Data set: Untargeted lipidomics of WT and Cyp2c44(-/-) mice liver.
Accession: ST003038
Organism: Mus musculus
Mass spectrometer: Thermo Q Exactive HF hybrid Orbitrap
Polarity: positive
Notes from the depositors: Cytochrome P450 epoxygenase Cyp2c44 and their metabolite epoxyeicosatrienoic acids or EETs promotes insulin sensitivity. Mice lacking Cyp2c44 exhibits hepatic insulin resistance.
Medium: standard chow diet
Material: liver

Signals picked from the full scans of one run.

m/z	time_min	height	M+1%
526.410	7.40	2.0e6	-
583.414	7.40	1.4e6	-
557.400	7.40	1.3e6	-
668.583	7.40	1.1e6	-
496.399	7.40	1.0e6	-
778.503	7.42	4.2e6	47
784.550	7.42	4.1e6	49
638.499	7.42	3.0e6	40
519.440	7.42	2.6e6	-
494.360	7.42	2.5e6	31
536.467	7.42	1.6e6	-
440.373	7.43	5.8e6	33
874.582	7.43	4.1e6	48
510.370	7.43	2.7e6	29
423.346	7.43	2.2e6	-
714.534	7.43	1.6e6	49
822.532	7.43	1.4e6	-
435.346	7.43	1.4e6	-
748.514	7.43	9.5e5	-
312.326	7.45	4.4e6	-
841.580	7.45	3.8e6	-
622.505	7.45	3.4e6	-
698.455	7.45	3.1e6	42
456.368	7.45	3.0e6	-
804.517	7.45	2.2e6	49
867.594	7.45	1.8e6	-
906.572	7.45	1.4e6	62
568.457	7.46	8.5e6	34
656.509	7.46	1.7e6	52
299.258	7.46	1.7e6	-
341.305	7.46	1.7e6	-
496.376	7.47	5.6e6	28
682.526	7.47	5.6e6	47
465.430	7.47	2.0e6	26
438.357	7.47	1.0e6	-
654.459	7.49	4.9e6	41
507.477	7.49	3.3e6	41
505.461	7.49	2.6e6	37
568.529	7.49	2.2e6	44
542.514	7.49	1.2e6	-
810.529	7.50	6.5e6	51
406.389	7.50	2.9e6	-
780.557	7.50	2.2e6	-
854.656	7.50	2.0e6	72
447.290	7.50	1.8e6	-
457.271	7.50	1.6e6	42
361.274	7.50	1.5e6	-
843.520	7.50	1.1e6	-
393.336	7.52	7.5e6	32
484.472	7.52	5.5e6	39
573.452	7.52	5.5e6	-
410.363	7.52	4.4e6	26
467.445	7.52	2.8e6	-
605.440	7.52	2.7e6	-
387.289	7.52	2.5e6	-
832.535	7.52	1.8e6	45
936.583	7.52	1.7e6	53
869.535	7.52	1.5e6	-
666.495	7.52	1.4e6	39
594.546	7.52	1.1e6	-
262.165	7.52	1.1e6	-
468.350	7.53	5.2e6	-
554.514	7.53	4.5e6	38
470.383	7.53	3.0e6	31
537.488	7.53	2.1e6	35
598.540	7.53	1.6e6	39
826.541	7.55	5.2e6	61
454.389	7.55	5.1e6	28
650.501	7.55	1.6e6	44
901.545	7.55	9.5e5	-
776.234	7.56	4.2e6	77
608.561	7.56	1.6e6	34
535.472	7.56	9.9e5	-
819.519	7.57	5.1e6	-
539.445	7.57	4.8e6	38
762.508	7.57	4.4e6	50
684.542	7.57	1.5e6	49
750.508	7.57	1.4e6	-
658.524	7.57	1.1e6	-
606.449	7.59	8.2e6	36
337.274	7.59	7.5e6	25
758.535	7.59	3.6e6	46
312.326	7.59	3.0e6	-
788.524	7.59	3.0e6	50
870.550	7.59	2.6e6	49
830.498	7.59	1.8e6	-
841.502	7.59	1.5e6	-
674.476	7.59	1.4e6	-
860.602	7.59	1.4e6	39
801.510	7.59	9.9e5	-
616.458	7.59	9.5e5	-
638.572	7.60	2.6e6	34
876.555	7.60	2.0e6	-
672.131	7.60	2.0e6	64
413.801	7.62	3.3e6	50
426.809	7.62	2.2e6	59
668.510	7.62	1.7e6	42
524.387	7.62	1.4e6	-
591.481	7.62	1.1e6	-
640.414	7.63	4.6e6	41
592.461	7.63	4.4e6	35
623.387	7.63	2.7e6	-
431.315	7.65	4.5e6	32
602.416	7.65	4.3e6	-
698.536	7.65	3.1e6	44
636.485	7.65	2.2e6	-
444.323	7.65	2.1e6	-
682.490	7.65	1.6e6	40
696.522	7.65	1.5e6	45
656.581	7.65	1.0e6	-
892.605	7.65	9.9e5	-
668.547	7.66	8.4e6	44
629.440	7.66	5.4e6	-
642.531	7.66	5.2e6	47
659.391	7.66	4.9e6	44
640.515	7.66	4.8e6	51
441.297	7.66	4.5e6	-
756.519	7.66	4.2e6	45
786.566	7.66	4.1e6	42
498.451	7.66	3.1e6	33
784.493	7.66	3.0e6	50
612.557	7.66	2.9e6	46
498.487	7.66	2.9e6	-
671.487	7.66	2.6e6	-
718.563	7.66	2.6e6	-
673.503	7.66	2.5e6	-
808.548	7.66	2.3e6	-
627.425	7.66	2.3e6	46
668.409	7.66	2.3e6	-
784.591	7.66	2.3e6	43
574.454	7.66	2.1e6	30
770.535	7.66	2.0e6	45
624.519	7.66	2.0e6	37
647.486	7.66	1.9e6	60
730.502	7.66	1.8e6	-
754.500	7.66	1.6e6	-
794.534	7.66	1.5e6	55
559.415	7.66	1.4e6	-
552.440	7.66	1.2e6	-
758.572	7.66	1.1e6	-
696.615	7.66	9.8e5	-
585.431	7.66	9.6e5	-
862.561	7.67	9.0e6	54
552.196	7.67	8.4e6	49
792.577	7.67	7.7e6	46
752.524	7.67	6.8e6	48
355.368	7.67	4.1e6	-
603.425	7.67	4.0e6	40
347.185	7.67	3.6e6	21
764.523	7.67	3.4e6	-
746.536	7.67	2.9e6	47
788.580	7.67	2.1e6	47
716.548	7.67	1.9e6	42
496.339	7.67	1.7e6	-
677.428	7.67	1.6e6	-
748.551	7.67	1.6e6	-
583.414	7.67	1.6e6	-
688.518	7.67	1.5e6	-
387.289	7.67	1.2e6	-
840.615	7.67	1.1e6	-
662.573	7.67	1.1e6	-
205.637	7.67	1.1e6	-
891.515	7.67	1.1e6	-
589.485	7.67	1.0e6	-
828.507	7.67	1.0e6	-
363.289	7.67	1.0e6	-
844.548	7.68	9.6e6	52
420.404	7.68	9.4e6	-
780.555	7.68	8.4e6	52
812.545	7.68	5.9e6	50
846.564	7.68	5.1e6	41
784.550	7.68	4.1e6	63
880.645	7.68	3.8e6	52
844.605	7.68	2.9e6	46
405.785	7.68	2.1e6	56
760.527	7.68	2.0e6	-
836.584	7.68	2.0e6	58
613.445	7.68	1.7e6	-
611.430	7.68	1.5e6	-
664.480	7.68	1.4e6	43
627.461	7.68	1.2e6	-
740.525	7.68	1.1e6	-
659.451	7.68	9.3e5	-
582.546	7.70	7.5e6	38
471.286	7.70	6.1e6	31
874.539	7.70	5.5e6	49
478.425	7.70	4.5e6	40
776.525	7.70	4.0e6	54
928.628	7.70	2.5e6	-
726.508	7.70	2.4e6	45
406.331	7.70	2.1e6	-
652.588	7.70	1.5e6	-
587.501	7.70	1.4e6	-
872.577	7.70	1.4e6	-
565.519	7.70	1.2e6	-
871.565	7.70	1.2e6	-
876.609	7.70	1.1e6	-
423.347	7.70	1.1e6	-
557.457	7.71	9.7e6	37
621.436	7.71	5.3e6	37
650.536	7.71	3.9e6	38
654.494	7.71	3.1e6	57
273.228	7.71	2.8e6	-
887.638	7.71	2.5e6	70
615.500	7.71	2.4e6	36
660.513	7.71	2.4e6	-
686.485	7.71	1.7e6	35
445.367	7.71	1.5e6	-
647.512	7.71	1.4e6	-
816.519	7.71	1.2e6	-
592.492	7.71	1.1e6	-
203.220	7.71	1.0e6	-
636.448	7.72	6.9e6	39
590.479	7.72	3.0e6	39
1070.785	7.72	2.1e6	75
627.361	7.72	1.3e6	-
513.431	7.72	1.2e6	-
489.312	7.72	1.0e6	-
498.415	7.72	9.9e5	-
519.513	7.74	3.2e6	-
670.491	7.74	3.1e6	-
299.201	7.74	2.7e6	-
562.450	7.74	2.6e6	-
537.524	7.74	2.3e6	-
876.554	7.74	2.0e6	-
579.478	7.74	1.2e6	-
634.541	7.74	1.1e6	-
538.520	7.74	1.0e6	-
587.431	7.75	6.8e6	43
604.457	7.75	6.6e6	-
788.546	7.75	5.9e6	47
648.520	7.75	2.6e6	37
906.575	7.75	2.1e6	-
673.529	7.75	2.0e6	61
668.617	7.75	1.7e6	35
456.350	7.75	1.6e6	-
631.494	7.75	1.3e6	-
554.549	7.75	1.0e6	-
888.577	7.77	6.3e6	56
762.507	7.77	6.2e6	46
564.535	7.77	2.1e6	-
738.508	7.77	2.1e6	41
812.581	7.78	6.7e6	45
842.592	7.78	6.6e6	51
806.534	7.78	6.0e6	60
555.441	7.78	5.1e6	37
764.523	7.78	4.2e6	47
665.433	7.78	3.5e6	-
623.505	7.78	3.1e6	-
315.195	7.78	2.9e6	24
681.428	7.78	2.7e6	37
454.388	7.78	2.0e6	-
652.514	7.78	9.6e5	-
702.508	7.79	6.7e6	40
538.401	7.79	4.7e6	36
790.540	7.79	3.0e6	-
482.493	7.79	2.6e6	34
605.461	7.79	2.0e6	-
782.575	7.79	1.9e6	56
710.455	7.79	1.7e6	-
1128.797	7.79	1.6e6	-
255.174	7.79	1.4e6	-
214.089	7.79	1.3e6	-
758.534	7.79	1.1e6	-
622.577	7.79	9.7e5	-
552.534	7.81	6.4e6	35
283.205	7.81	5.3e6	-
924.561	7.81	5.2e6	48
920.587	7.81	1.6e6	60
636.520	7.81	1.5e6	-
463.378	7.81	1.4e6	-
480.404	7.81	1.2e6	-
896.699	7.82	7.1e6	64
539.445	7.82	4.0e6	42
885.550	7.82	1.7e6	-
640.588	7.82	1.2e6	-
571.473	7.82	1.1e6	-
219.638	7.82	9.7e5	-
608.488	7.83	9.1e6	40
472.399	7.83	2.4e6	-
908.700	7.83	1.3e6	77
700.500	7.83	1.1e6	-
712.471	7.84	6.8e6	49
594.450	7.84	4.2e6	36
570.546	7.84	3.6e6	48
850.252	7.84	2.9e6	78
836.544	7.84	2.5e6	70
592.468	7.84	2.4e6	-
695.444	7.84	2.0e6	43
333.206	7.84	1.4e6	-
468.477	7.84	1.1e6	-
813.548	7.84	1.0e6	-
307.190	7.85	9.4e6	19
820.551	7.85	8.9e6	-
576.465	7.85	8.8e6	38
339.289	7.85	8.5e6	21
385.273	7.85	7.2e6	19
796.550	7.85	6.8e6	50
285.221	7.85	6.6e6	20
760.493	7.85	4.6e6	60
267.211	7.85	4.1e6	-
444.996	7.85	3.3e6	-
571.436	7.85	3.3e6	38
449.715	7.85	3.1e6	-
461.397	7.85	2.1e6	-
469.382	7.85	1.5e6	-
846.566	7.85	1.4e6	-
828.606	7.85	1.4e6	-
538.482	7.85	1.2e6	-
450.709	7.85	1.2e6	-
858.527	7.85	1.0e6	-
638.533	7.85	9.4e5	-
1112.767	7.87	6.2e6	75
566.455	7.87	5.2e6	25
593.492	7.87	4.5e6	37
546.450	7.87	2.3e6	36
492.404	7.87	2.3e6	37
641.376	7.87	1.8e6	54
505.400	7.87	1.5e6	-
484.470	7.87	1.5e6	-
209.081	7.87	1.1e6	-
491.384	7.87	1.0e6	-
469.328	7.88	9.6e6	34
573.429	7.88	8.0e6	29
202.216	7.88	7.5e6	-
816.554	7.88	6.4e6	55
477.466	7.88	5.7e6	39
931.643	7.88	5.2e6	64
796.513	7.88	3.0e6	48
470.455	7.88	1.8e6	-
700.551	7.88	1.5e6	-
237.083	7.88	1.2e6	-
258.170	7.88	9.9e5	-
1142.814	7.89	8.1e6	73
728.523	7.89	6.3e6	41
1068.806	7.89	5.9e6	73
331.190	7.89	3.4e6	-
652.480	7.89	2.5e6	33
739.507	7.89	2.2e6	-
227.674	7.89	1.3e6	-
865.580	7.89	1.2e6	-
637.519	7.89	1.1e6	-
566.550	7.91	8.2e6	40
620.492	7.91	6.6e6	33
605.439	7.91	4.8e6	43
445.014	7.91	3.9e6	-
449.697	7.91	3.8e6	-
506.419	7.91	2.5e6	31
347.185	7.91	2.4e6	-
549.522	7.91	1.8e6	-
998.583	7.91	1.7e6	-
365.304	7.91	1.5e6	-
936.582	7.91	1.0e6	-
610.576	7.91	1.0e6	-
289.179	7.92	5.0e6	22
479.481	7.92	4.5e6	43
850.546	7.92	3.6e6	46
780.515	7.92	3.6e6	-
349.237	7.92	2.5e6	18
448.520	7.92	1.4e6	-
507.476	7.92	9.4e5	-
900.561	7.94	8.1e6	51
870.601	7.94	5.2e6	58
790.539	7.94	3.5e6	47
668.546	7.94	3.3e6	48
808.513	7.94	3.1e6	46
642.530	7.94	2.5e6	56
597.487	7.94	2.4e6	-
213.638	7.94	2.2e6	-
459.346	7.94	2.1e6	25
301.216	7.94	1.7e6	-
661.528	7.94	1.7e6	-
1020.822	7.94	1.6e6	-
596.561	7.94	1.6e6	-
588.468	7.94	1.6e6	-
547.506	7.94	1.4e6	46
213.889	7.94	1.2e6	-
658.541	7.94	9.9e5	-
814.561	7.95	3.8e6	52
526.518	7.95	3.2e6	29
841.581	7.95	2.3e6	-
746.151	7.95	1.3e6	55
461.397	7.95	1.1e6	-
650.609	7.95	1.0e6	-
510.415	7.95	9.7e5	-
1558.080	7.96	5.0e6	89
470.365	7.96	2.9e6	-
698.454	7.96	2.3e6	-
618.475	7.96	1.9e6	50
1540.032	7.96	1.6e6	75
681.428	7.96	1.4e6	-
775.148	7.96	1.3e6	-
786.017	7.96	1.3e6	-
804.139	7.96	1.2e6	-
663.418	7.96	1.2e6	-
1534.078	7.96	1.2e6	-
1560.095	7.98	7.0e6	80
772.551	7.98	5.9e6	45
429.372	7.98	5.6e6	32
782.500	7.98	4.7e6	45
